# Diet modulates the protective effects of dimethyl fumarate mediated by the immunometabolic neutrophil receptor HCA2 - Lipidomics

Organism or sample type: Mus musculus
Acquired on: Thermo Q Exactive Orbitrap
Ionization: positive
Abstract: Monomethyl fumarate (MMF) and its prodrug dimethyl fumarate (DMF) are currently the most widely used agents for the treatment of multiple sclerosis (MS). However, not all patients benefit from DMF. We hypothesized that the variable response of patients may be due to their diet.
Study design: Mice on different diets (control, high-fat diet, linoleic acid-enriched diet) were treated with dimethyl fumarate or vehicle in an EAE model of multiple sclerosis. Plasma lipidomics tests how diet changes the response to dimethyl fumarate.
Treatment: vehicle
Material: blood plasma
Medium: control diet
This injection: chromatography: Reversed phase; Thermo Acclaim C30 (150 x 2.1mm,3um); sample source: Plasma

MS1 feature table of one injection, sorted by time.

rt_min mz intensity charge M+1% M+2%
7.71 804.0426 1.2e6 - - -
7.71 913.5251 1.2e6 - - -
7.71 886.5067 1.0e6 1 70 46
7.71 1599.1115 1.0e6 - - -
7.71 829.0470 9.1e5 - - -
7.71 980.6801 8.7e5 2 128 -
7.71 865.6183 7.1e5 1 66 -
7.71 597.4847 7.0e5 - - -
7.71 1215.3087 6.8e5 1 114 -
7.71 1627.0731 5.5e5 - - -
7.71 859.5923 4.3e5 - - -
7.76 1612.1271 8.7e6 1 111 56
7.76 734.5736 3.1e6 1 36 11
7.76 1206.3209 2.3e6 2 162 -
7.76 1231.8326 2.0e6 - - -
7.76 554.5121 2.0e6 - - -
7.76 964.5209 1.5e6 1 38 -
7.76 1596.0896 8.0e5 1 129 -
7.76 1651.0724 7.9e5 - - -
7.76 1218.3205 7.5e5 2 172 -
7.76 1241.3172 7.5e5 - - -
7.76 1676.0770 6.8e5 - - -
7.76 1168.8071 4.5e5 2 109 -
7.76 864.6121 2.2e5 - - -
7.81 1608.0941 6.2e6 1 105 -
7.81 1536.0919 5.3e6 1 86 -
7.81 870.5217 4.1e6 - - -
7.81 1558.0776 3.7e6 1 97 -
7.81 1582.0779 2.1e6 1 102 -
7.81 840.5492 1.4e6 - - -
7.81 1193.3126 1.4e6 2 116 -
7.81 572.5234 1.3e6 - - -
7.81 1622.1035 7.8e5 - - -
7.86 903.4961 4.5e6 1 47 -
7.86 1639.0713 3.5e6 1 96 -
7.86 1740.0355 3.2e6 1 81 63
7.86 1735.0806 2.6e6 1 85 47
7.86 1661.0528 2.3e6 1 100 -
7.86 1615.0684 2.2e6 1 101 -
7.86 741.5521 1.7e6 - - -
7.86 1638.0533 1.4e6 - - -
7.86 1660.0406 1.2e6 - - -
7.86 764.5577 1.2e6 - - -
7.86 958.6648 1.1e6 2 133 -
7.86 1764.0282 9.3e5 - - -
7.92 1685.0504 3.1e6 1 88 74
7.92 1718.0548 2.3e6 1 100 65
7.92 1677.0827 5.7e5 1 142 82
7.92 1674.0650 5.5e5 1 141 -
7.92 1682.0610 5.0e5 - - -
7.92 1698.0595 4.4e5 1 144 -
7.96 782.6434 6.8e6 1 47 -
7.96 1641.0882 6.1e6 1 88 45
7.96 782.5083 5.6e6 1 50 -
7.96 803.6027 5.2e6 1 40 -
7.96 1663.0693 4.2e6 1 86 80
7.96 1610.1054 4.0e6 1 107 -
7.96 1194.3222 2.3e6 2 115 -
7.96 718.5366 2.1e6 1 49 -
7.96 1207.8327 1.8e6 1 34 -
7.96 715.5750 1.4e6 1 43 -
7.96 1585.6010 1.1e6 - - -
7.96 1208.3323 1.1e6 - - -
7.96 1635.5802 1.1e6 - - -
7.96 738.5400 1.0e6 - - -
7.96 914.6370 9.9e5 1 49 -
7.96 1598.1070 8.0e5 - - -
7.96 1648.0799 7.7e5 2 114 -
7.96 1686.5587 6.9e5 - - -
7.96 825.5846 6.8e5 - - -
7.96 1572.5922 6.5e5 2 241 -
7.96 1623.0792 6.0e5 2 113 -
7.96 573.4868 3.7e5 - - -
8.00 1538.1114 9.7e6 1 98 47
8.00 1560.0940 6.7e6 1 96 -
8.00 586.4366 5.2e6 1 36 -
8.00 820.5237 3.7e6 1 47 -
8.00 1667.1045 3.6e6 1 90 50
8.00 885.5459 3.6e6 1 67 -
8.00 907.5297 3.2e6 1 56 21
8.00 1689.0859 2.6e6 1 92 -
8.00 1182.8234 2.2e6 2 96 -
8.00 1654.0956 1.5e6 1 129 65
8.00 1711.0683 1.5e6 1 105 68
8.00 805.0527 1.3e6 1 46 -
8.00 1229.8263 1.2e6 2 90 -
8.00 841.6173 1.1e6 1 61 -
8.00 936.6519 9.6e5 2 118 -
8.00 794.0569 7.9e5 - - -
8.00 1624.5871 6.5e5 2 205 -
8.00 1600.1167 6.5e5 - - -
8.00 862.5065 6.4e5 - - -
8.00 1169.8148 5.8e5 - - -
8.00 1127.5711 4.6e5 - - -
8.00 840.6209 4.3e5 - - -
8.06 872.5364 9.3e6 1 51 16
8.06 1617.0875 2.4e6 1 86 47
8.06 791.5376 2.2e6 - - -
8.06 760.5856 1.9e6 1 42 -
8.06 810.5993 1.6e6 1 65 -
8.06 764.5229 1.5e6 1 45 -
8.06 929.5090 1.1e6 - - -
8.06 814.5704 8.7e5 - - -
8.06 745.4801 7.4e5 - - -
8.06 792.0413 6.6e5 - - -
8.06 1008.5103 5.9e5 - - -
8.06 1524.1175 5.2e5 1 63 -
8.06 1716.0442 4.8e5 - - -
8.12 852.5580 9.3e6 1 49 84
8.12 857.5143 4.4e6 1 52 -
8.12 835.5318 3.3e6 - - -
8.12 790.5340 2.5e6 - - -
8.12 879.4951 2.0e6 - - -
8.12 889.5253 1.1e6 1 55 -
8.12 940.5227 9.4e5 - - -
8.12 915.1413 6.2e5 2 78 -
8.12 1635.0342 4.8e5 - - -
8.17 882.5979 1.9e6 1 51 -
8.17 760.5605 1.6e6 - - -
8.17 922.5524 8.9e5 - - -
8.17 829.6783 4.9e5 - - -
8.22 601.5182 9.5e6 1 40 9
8.22 839.5527 8.8e6 1 55 15
8.22 816.5497 3.7e6 1 53 -
8.22 822.5263 2.9e6 1 47 -
8.22 883.5305 2.1e6 1 67 -
8.22 879.5759 1.8e6 1 52 -
8.22 845.5157 1.6e6 - - -
8.22 866.4909 1.6e6 - - -
8.22 861.5456 1.5e6 1 39 17
8.22 1626.0695 1.1e6 1 79 -
8.22 1648.0517 1.0e6 1 111 76
8.22 1604.0813 9.3e5 1 98 -
8.22 1476.8567 4.9e5 - - -
8.22 256.2988 3.1e5 - - -
8.27 846.5212 6.2e6 1 41 14
8.27 816.5888 5.5e6 1 50 -
8.27 740.5591 2.7e6 1 47 -
8.27 822.5993 1.9e6 1 49 -
8.27 714.5414 1.2e6 - - -
8.27 1526.1121 7.8e5 - - -
8.27 892.6258 7.0e5 2 86 -
8.27 836.4926 5.0e5 - - -
8.27 915.5146 4.8e5 - - -
8.27 871.1143 4.5e5 - - -
8.27 864.5157 3.8e5 - - -
8.27 828.6078 3.2e5 - - -
8.27 788.6099 2.6e5 - - -
8.32 649.5168 3.5e6 - - -
8.32 740.5219 2.0e6 - - -
8.37 1550.1089 7.9e6 1 122 72
8.37 1610.1063 4.4e6 1 87 -
8.37 820.5792 1.3e6 - - -
8.43 2026.8973 9.2e6 1 87 33
8.43 2027.4001 8.0e6 1 43 23
8.43 2039.3965 6.9e6 1 42 -
8.43 1584.1118 6.9e6 1 73 -
8.43 2439.6658 6.8e6 - - -
8.43 1623.1144 5.4e6 2 247 -
8.43 2036.8820 4.8e6 2 268 -
8.43 2430.1753 4.5e6 1 84 -
8.43 2429.6853 4.3e6 - - -
8.43 1985.3836 4.2e6 2 172 -
8.43 2014.8989 3.9e6 2 138 -
8.43 1571.6215 3.3e6 - - -
8.43 1220.3417 3.2e6 2 164 -
8.43 2417.6896 3.2e6 1 225 -
8.43 807.6940 3.0e6 - - -
8.43 2422.6722 3.0e6 - - -
8.43 2431.6781 2.6e6 - - -
8.43 1974.4047 2.4e6 2 195 -
8.47 1572.6251 8.1e6 1 44 -
8.47 1576.1255 7.5e6 1 105 42
8.47 1406.1379 6.9e6 - - -
8.47 2388.6703 5.8e6 2 162 -
8.47 1964.4093 5.5e6 - - -
8.47 2337.6732 4.9e6 1 93 45
8.47 2367.6854 3.8e6 - - -
8.47 1582.6134 2.9e6 2 199 -
8.47 2377.6783 2.2e6 - - -
8.47 1935.8983 2.2e6 - - -
8.47 1934.3962 1.9e6 - - -
8.47 1923.9048 1.7e6 - - -
8.47 790.5758 1.6e6 - - -
8.47 2017.9029 1.6e6 - - -
8.47 1652.0878 1.4e6 1 125 80
8.47 2420.1934 1.2e6 - - -
8.47 865.6198 1.1e6 - - -
8.47 2364.6794 1.1e6 - - -
8.51 2453.6749 5.9e6 1 74 -
8.51 1636.6245 5.2e6 2 255 -
8.51 776.5763 5.1e6 - - -
8.51 2454.1815 4.5e6 - - -
8.51 2050.3954 4.5e6 2 158 -
8.51 2039.9077 4.5e6 1 46 -
8.51 1180.3352 4.2e6 1 57 -
8.51 1999.3982 3.7e6 - - -
8.51 1584.6207 3.5e6 1 54 -
8.51 1180.8389 2.9e6 2 82 -
8.51 1639.5885 2.8e6 - - -
8.51 2401.6752 2.7e6 - - -
8.51 2415.6767 2.5e6 - - -
8.51 1531.6169 2.4e6 1 102 -
8.51 1668.1060 2.3e6 - - -
8.51 1670.1113 1.8e6 - - -
8.51 716.5568 1.7e6 - - -
8.51 2011.8988 1.4e6 - - -
8.51 2034.3839 1.2e6 - - -
8.51 1692.1035 1.1e6 - - -
8.57 1535.1499 8.5e6 1 89 49
8.57 832.4993 5.5e6 1 58 -
8.57 1596.1252 3.7e6 2 120 -
8.57 1998.8957 3.3e6 - - -
8.57 1647.1140 3.1e6 2 198 -
8.57 1233.8443 2.3e6 - - -
8.57 1650.1375 2.2e6 - - -
8.57 1244.3365 2.1e6 2 202 -
8.57 764.5609 2.0e6 - - -
8.57 2000.9044 1.6e6 - - -
8.62 599.5018 8.9e6 1 37 -
8.62 1557.1282 2.8e6 1 100 -
8.62 802.5926 1.9e6 - - -
8.62 1658.1198 1.0e6 - - -
8.66 896.5342 5.3e6 1 51 -
8.66 805.6191 5.1e6 - - -
8.66 1598.1289 1.8e6 - - -
8.73 625.5169 6.1e6 1 47 -
8.73 796.5834 5.1e6 - - -
8.73 1561.0969 4.6e6 - - -
8.73 792.5512 3.4e6 1 51 -
8.79 1520.2060 6.1e6 - - -
8.79 1195.3276 5.5e6 2 156 -
8.79 1536.0942 4.2e6 1 110 -
8.79 1655.1014 2.4e6 1 87 -
8.85 1586.6116 1.1e7 - - -
8.85 2370.1782 1.1e7 1 62 -
8.85 2370.6793 1.1e7 1 82 70
8.85 2368.1723 1.0e7 2 205 -
8.85 1575.6192 1.0e7 - - -
8.85 1967.4016 1.0e7 1 64 -
8.85 2345.6847 9.7e6 1 179 -
8.85 2358.1813 8.9e6 1 84 -
8.85 1954.9011 4.7e6 2 254 -
8.85 1184.3391 3.9e6 - - -
8.85 1591.5870 3.9e6 - - -
8.85 1946.8915 3.7e6 - - -
8.85 766.5768 3.4e6 - - -
8.85 820.5248 2.4e6 - - -
8.85 1606.1004 2.4e6 - - -
8.85 1485.1328 1.8e6 - - -
8.91 1979.4005 6.9e6 1 84 -
8.91 1979.9039 6.7e6 - - -
8.91 575.5016 3.8e6 - - -
8.91 1604.0906 2.3e6 - - -
8.97 2395.6924 9.3e6 - - -
8.97 1602.1422 7.3e6 - - -
8.97 1573.0991 7.1e6 1 64 90
8.97 1599.1196 3.7e6 - - -
9.03 1563.1105 1.0e7 - - -
9.03 2321.1788 1.0e7 - - -
9.03 2334.1814 7.5e6 - - -
9.03 2334.6926 6.7e6 - - -
9.03 1501.1136 5.6e6 - - -
9.03 2325.6872 4.7e6 - - -
9.03 1490.1149 4.5e6 - - -
9.08 758.6812 8.3e6 1 41 -
9.08 1920.9094 6.7e6 - - -
9.08 758.4368 5.1e6 - - -
9.08 2284.6869 4.8e6 - - -
9.13 705.5881 9.8e6 1 41 -
9.13 1516.9705 7.8e6 - - -
9.13 1914.8882 7.2e6 - - -
9.13 379.0268 6.4e6 2 45 -
9.13 379.2776 5.4e6 - - -
9.13 260.2278 2.6e6 - - -
9.13 260.2990 2.5e6 - - -
9.13 255.2945 1.3e6 - - -
9.17 1916.8946 1.1e7 2 191 -
9.17 1527.1140 7.9e6 2 178 -
9.17 758.7021 6.4e6 - - -
9.17 1567.5864 6.2e6 1 52 -
9.17 2675.4516 5.7e6 1 92 -
9.17 2688.9661 5.4e6 - - -
9.17 2675.9519 4.9e6 1 103 74
9.17 758.3304 4.1e6 - - -
9.17 1148.3347 3.4e6 2 206 -
9.17 1922.8851 3.2e6 - - -
9.17 1946.3838 2.8e6 - - -
9.17 1542.5939 2.7e6 - - -
9.17 742.5739 1.8e6 - - -
9.17 255.1828 1.6e6 - - -
9.23 1929.8935 1.0e7 2 214 -
9.23 1556.0941 8.4e6 2 164 -
9.23 2300.7052 7.9e6 1 63 -
9.23 1159.3320 7.8e6 2 151 -
9.23 1558.0998 6.8e6 - - -
9.23 1549.1329 6.5e6 - - -
9.23 1569.6081 6.3e6 - - -
9.23 796.5225 4.4e6 1 42 -
9.23 1941.8997 4.3e6 1 151 -
9.23 2312.6881 3.9e6 - - -
9.23 2307.6752 3.7e6 - - -
9.23 2688.4643 3.4e6 1 131 -
9.23 769.5586 2.7e6 - - -
9.23 784.4647 2.2e6 - - -
9.23 2313.1875 2.2e6 - - -
9.28 2348.7018 8.6e6 - - -
9.28 1172.3382 8.4e6 2 149 -
9.28 2335.1965 7.0e6 2 143 -
9.28 1921.9208 4.2e6 - - -
9.28 651.5316 3.7e6 - - -
9.28 2326.7095 3.6e6 - - -
9.28 1922.4141 3.5e6 - - -
9.28 1955.4074 3.5e6 2 143 -
9.28 1576.1332 3.4e6 - - -
9.28 1576.6237 3.1e6 2 190 -
9.28 1934.9028 2.5e6 - - -
9.28 822.5391 2.2e6 - - -
9.28 1959.8926 1.8e6 - - -
9.28 1948.3938 1.7e6 - - -
9.34 1579.1501 6.8e6 - - -
9.34 816.5898 6.3e6 1 48 -
9.34 1185.3454 5.6e6 2 140 -
9.34 1969.9256 3.1e6 - - -
9.34 1583.1138 2.9e6 - - -
9.34 609.5216 1.4e6 - - -
9.39 625.5180 8.2e6 - - -
9.39 1550.1206 5.5e6 - - -
9.39 846.5978 5.3e6 1 74 -
9.39 804.5512 5.2e6 - - -
9.39 842.5659 5.1e6 - - -
9.39 577.5189 4.2e6 - - -
9.39 1604.1671 4.0e6 1 103 -
9.39 1626.1452 1.3e6 - - -
9.39 704.5755 8.1e5 - - -
9.44 717.5912 8.7e6 1 52 -
9.44 848.5373 7.1e6 1 45 -
9.44 874.5555 5.2e6 - - -
9.44 1600.1311 1.9e6 - - -
9.50 842.6275 6.1e6 1 55 -
9.50 818.5659 4.7e6 - - -
9.50 829.6770 1.1e6 - - -
9.55 753.5566 9.1e6 1 45 -
9.55 1549.1900 8.9e6 - - -
9.55 575.5019 8.1e6 1 44 -
9.55 753.7048 4.9e6 - - -
9.55 1583.1704 4.0e6 - - -
9.55 1586.1926 2.9e6 1 152 -
9.55 1548.1927 2.0e6 - - -
9.55 815.5754 1.3e6 - - -
9.55 1665.1538 6.2e5 - - -
9.61 1499.1744 6.3e6 1 84 -
9.61 1616.1608 5.4e6 1 101 -
9.61 751.5992 4.1e6 - - -
9.61 1645.1149 3.6e6 1 104 -
9.61 1639.1580 2.9e6 - - -
9.61 1684.1368 2.1e6 - - -
9.61 1600.1647 2.0e6 1 87 -
9.61 1679.1402 8.8e5 1 103 -
9.68 1618.1740 9.8e6 1 73 58
9.68 1695.1346 8.2e6 1 87 81
9.68 1530.1437 7.9e6 1 86 -
9.68 788.5959 7.8e6 - - -
9.68 1576.1644 7.1e6 1 82 -
9.68 860.6169 5.9e6 1 42 -
9.68 785.5120 5.8e6 - - -
9.68 784.6439 5.0e6 - - -
9.68 1693.1230 4.7e6 1 85 -
9.68 601.5191 4.4e6 1 45 -
9.68 1796.0955 4.4e6 1 125 60
9.68 1602.1774 4.2e6 - - -
9.68 341.3042 2.9e6 - - -
9.68 1501.1077 2.8e6 - - -
9.68 1504.1313 2.1e6 - - -
9.68 1496.1453 1.8e6 - - -
9.68 716.5569 1.6e6 - - -
9.68 744.5511 1.1e6 - - -
9.74 742.5376 7.9e6 - - -
9.74 1551.1514 7.4e6 - - -
9.74 1520.1843 4.1e6 - - -
9.74 1525.1911 2.3e6 1 120 -
9.74 931.5244 2.2e6 - - -
9.74 653.5514 1.3e6 - - -
9.74 1818.0813 1.3e6 1 101 -
9.74 615.4991 7.9e5 - - -
9.74 597.4858 6.6e5 - - -
9.74 1655.1240 6.2e5 - - -
9.78 830.5647 9.8e6 1 53 -
9.78 1556.1648 7.0e6 1 93 45
9.78 774.5443 5.0e6 1 50 -
9.78 692.5582 3.3e6 1 42 -
9.78 743.6078 1.8e6 - - -
9.78 1614.1402 1.7e6 1 123 -
9.78 632.5225 1.5e6 - - -
9.78 1716.1072 1.4e6 1 111 94
9.78 823.5451 9.0e5 - - -
9.85 1580.1617 6.7e6 1 78 68
9.85 788.5561 5.1e6 1 51 -
9.85 1647.1378 3.5e6 1 100 50
9.85 1606.1769 3.0e6 1 76 -
